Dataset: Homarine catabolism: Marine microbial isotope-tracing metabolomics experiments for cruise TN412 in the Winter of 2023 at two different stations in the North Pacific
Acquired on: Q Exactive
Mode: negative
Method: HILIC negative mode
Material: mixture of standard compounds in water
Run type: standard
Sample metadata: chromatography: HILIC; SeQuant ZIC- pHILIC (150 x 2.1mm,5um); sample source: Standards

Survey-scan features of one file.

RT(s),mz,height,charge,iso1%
1472,125.035,1.4e6,-,-
1472,65.997,1.4e6,-,-
1472,108.019,1.3e6,-,-
1472,111.019,1.2e6,-,-
1472,96.008,1.2e6,-,-
1472,97.040,9.2e5,-,-
1472,121.040,9.1e5,-,-
1472,137.035,8.8e5,-,-
1472,93.008,8.6e5,-,-
1472,110.035,8.2e5,-,-
1472,81.045,7.7e5,-,-
1472,152.046,7.3e5,-,-
1472,124.050,6.5e5,1,8
1472,123.019,6.4e5,-,-
1472,90.009,5.3e5,-,-
1472,94.029,5.1e5,-,-
1472,123.055,4.9e5,-,-
1472,111.055,4.9e5,-,-
1473,101.023,8.3e5,-,-
1475,92.024,1.8e6,-,-
1475,66.008,1.5e6,-,-
1475,75.008,1.2e6,-,-
1475,69.008,1.0e6,-,-
1475,105.045,7.4e5,-,-
1479,132.983,4.7e5,-,-
1480,73.016,1.9e6,-,-
1481,111.019,1.1e6,-,-
1482,96.008,1.1e6,-,-
1482,81.045,6.6e5,-,-
1482,61.016,6.1e5,-,-
1484,75.007,9.9e5,-,-
1484,80.964,7.6e5,-,-
1484,61.987,7.5e5,-,-
1485,85.003,6.4e5,-,-
1488,74.023,1.3e6,-,-
1488,99.019,1.3e6,1,4
1488,81.045,7.7e5,-,-
1489,61.987,8.0e5,-,-
1490,85.003,6.1e5,-,-
1491,65.013,2.8e6,-,-
